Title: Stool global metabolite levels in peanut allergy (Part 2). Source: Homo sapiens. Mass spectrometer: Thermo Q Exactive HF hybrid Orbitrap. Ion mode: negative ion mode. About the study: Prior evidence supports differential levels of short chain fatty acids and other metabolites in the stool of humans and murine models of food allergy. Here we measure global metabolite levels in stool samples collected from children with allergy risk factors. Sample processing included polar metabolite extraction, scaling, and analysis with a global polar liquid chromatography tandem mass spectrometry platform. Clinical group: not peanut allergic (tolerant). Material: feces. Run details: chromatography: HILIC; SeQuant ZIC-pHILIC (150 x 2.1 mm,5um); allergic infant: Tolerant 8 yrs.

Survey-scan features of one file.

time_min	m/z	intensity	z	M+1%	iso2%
3.53	112.7000	1.7e5	-	-	-
3.53	291.1436	1.7e5	-	-	-
3.53	195.0859	1.7e5	-	-	-
3.53	347.2439	1.6e5	-	-	-
3.53	493.3172	1.6e5	-	-	-
3.53	267.1602	1.6e5	-	-	-
3.53	383.2077	1.6e5	-	-	-
3.53	253.1191	1.6e5	-	-	-
3.53	371.2436	1.5e5	-	-	-
3.53	208.0936	1.5e5	-	-	-
3.53	210.1260	1.4e5	-	-	-
3.53	491.2854	1.4e5	-	-	-
3.53	450.2965	1.4e5	-	-	-
3.53	297.1458	1.3e5	-	-	-
3.53	393.1953	1.3e5	-	-	-
3.53	411.2389	1.3e5	-	-	-
3.53	213.6014	1.3e5	-	-	-
3.53	197.0816	1.3e5	-	-	-
3.53	242.1520	1.3e5	-	-	-
3.53	299.1865	1.3e5	-	-	-
3.53	184.1098	1.2e5	-	-	-
3.53	256.1232	1.2e5	-	-	-
3.53	305.6704	1.1e5	-	-	-
3.53	241.0716	9.3e4	-	-	-
3.53	195.1022	6.3e4	-	-	-
3.53	223.0608	5.9e4	-	-	-
3.53	329.1973	5.9e4	-	-	-
3.53	204.1259	5.9e4	-	-	-
3.53	287.1401	4.7e4	-	-	-
3.56	423.2754	2.9e5	-	-	-
3.56	241.0990	2.8e5	-	-	-
3.56	503.3381	2.8e5	1	31	-
3.56	527.2686	2.6e5	-	-	-
3.56	181.0614	2.5e5	-	-	-
3.56	340.1714	2.4e5	-	-	-
3.56	159.0658	2.4e5	-	-	-
3.56	264.1288	2.4e5	-	-	-
3.56	157.0863	2.3e5	-	-	-
3.56	169.7706	2.3e5	-	-	-
3.56	271.1549	2.2e5	-	-	-
3.56	179.1143	2.2e5	-	-	-
3.56	330.2368	2.2e5	-	-	-
3.56	244.1125	2.1e5	-	-	-
3.56	319.1298	2.1e5	-	-	-
3.56	330.2031	2.1e5	-	-	-
3.56	256.1684	2.0e5	-	-	-
3.56	275.1864	2.0e5	-	-	-
3.56	185.1175	2.0e5	-	-	-
3.56	447.2063	1.8e5	-	-	-
3.56	300.1929	1.8e5	-	-	-
3.56	283.1183	1.8e5	-	-	-
3.56	199.1086	1.8e5	-	-	-
3.56	205.1153	1.8e5	-	-	-
3.56	250.1570	1.8e5	-	-	-
3.56	219.1312	1.7e5	-	-	-
3.56	609.3295	1.7e5	-	-	-
3.56	246.1553	1.7e5	-	-	-
3.56	170.0943	1.6e5	-	-	-
3.56	283.1545	1.6e5	-	-	-
3.56	315.1813	1.6e5	-	-	-
3.56	245.1468	1.6e5	-	-	-
3.56	232.1390	1.6e5	-	-	-
3.56	287.1862	1.6e5	-	-	-
3.56	361.2229	1.5e5	-	-	-
3.56	202.1079	1.5e5	-	-	-
3.56	237.1241	1.5e5	-	-	-
3.56	268.1682	1.4e5	-	-	-
3.56	197.1179	1.4e5	-	-	-
3.56	206.1232	1.4e5	-	-	-
3.56	232.5954	1.4e5	-	-	-
3.56	261.1611	1.3e5	-	-	-
3.56	295.1123	1.2e5	-	-	-
3.56	381.1914	1.2e5	-	-	-
3.56	179.0994	1.2e5	-	-	-
3.56	611.3433	1.1e5	-	-	-
3.56	257.1395	1.1e5	-	-	-
3.56	213.0765	1.1e5	-	-	-
3.56	192.0804	1.1e5	-	-	-
3.56	231.1496	8.5e4	-	-	-
3.56	178.1101	8.1e4	-	-	-
3.56	121.7875	7.6e4	-	-	-
3.56	191.1181	7.0e4	-	-	-
3.56	207.1311	5.4e4	-	-	-
3.56	465.2854	4.8e4	-	-	-
3.56	241.1081	4.5e4	-	-	-
3.56	77.9433	4.5e4	-	-	-
3.60	184.0974	2.6e5	-	-	-
3.60	605.2993	2.4e5	-	-	-
3.60	209.0814	2.0e5	-	-	-
3.60	307.1664	1.9e5	-	-	-
3.60	196.4048	1.8e5	-	-	-
3.60	451.3062	1.6e5	-	-	-
3.60	213.1242	1.6e5	-	-	-
3.60	285.1710	1.2e5	-	-	-
3.60	393.2645	1.2e5	-	-	-
3.60	423.1772	1.2e5	-	-	-
3.60	269.1396	1.1e5	-	-	-
3.60	232.6420	1.0e5	-	-	-
3.60	218.0489	9.1e4	-	-	-
3.60	425.1931	8.9e4	-	-	-
